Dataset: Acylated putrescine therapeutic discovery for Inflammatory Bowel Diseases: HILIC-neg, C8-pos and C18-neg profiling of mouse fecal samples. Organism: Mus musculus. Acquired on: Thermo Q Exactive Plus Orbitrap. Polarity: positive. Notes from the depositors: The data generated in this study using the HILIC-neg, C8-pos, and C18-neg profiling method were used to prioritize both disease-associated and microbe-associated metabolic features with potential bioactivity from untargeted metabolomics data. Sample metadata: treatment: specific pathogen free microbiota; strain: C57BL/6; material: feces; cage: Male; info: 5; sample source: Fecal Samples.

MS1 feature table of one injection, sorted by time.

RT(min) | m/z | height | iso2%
4.12 | 298.346 | 3.9e5 | -
4.12 | 536.873 | 2.5e5 | -
4.12 | 302.269 | 4.1e5 | -
4.13 | 298.274 | 1.1e6 | -
4.13 | 222.182 | 3.1e5 | -
4.13 | 324.250 | 6.3e5 | -
4.13 | 495.307 | 5.2e5 | -
4.14 | 320.255 | 7.1e5 | -
4.14 | 273.184 | 5.9e5 | -
4.14 | 280.263 | 5.1e5 | -
4.15 | 271.226 | 2.7e5 | -
4.15 | 273.298 | 2.5e5 | -
4.15 | 285.242 | 7.2e5 | -
4.15 | 440.303 | 3.1e5 | -
4.16 | 368.315 | 9.3e5 | -
4.16 | 372.310 | 4.4e5 | -
4.16 | 423.357 | 2.5e5 | -
4.17 | 284.294 | 7.5e5 | -
4.17 | 390.297 | 7.2e5 | -
4.17 | 447.308 | 3.1e5 | -
4.18 | 286.274 | 4.7e5 | -
4.18 | 371.257 | 2.5e5 | -
4.18 | 307.188 | 2.3e5 | -
4.18 | 310.271 | 2.3e5 | -
4.19 | 480.353 | 4.3e5 | -
4.19 | 413.266 | 3.6e5 | -
4.19 | 308.255 | 6.1e5 | -
4.19 | 494.420 | 3.5e5 | -
4.19 | 367.331 | 2.3e5 | -
4.19 | 564.393 | 2.3e5 | -
4.20 | 499.375 | 3.2e5 | -
4.20 | 252.045 | 2.2e5 | -
4.20 | 459.357 | 2.7e5 | -
4.20 | 522.369 | 2.5e5 | -
4.21 | 565.392 | 5.2e5 | -
4.21 | 543.881 | 4.6e5 | -
4.21 | 587.404 | 2.3e5 | -
4.21 | 521.366 | 1.1e6 | -
4.21 | 402.787 | 1.1e6 | -
4.21 | 467.384 | 2.6e5 | -
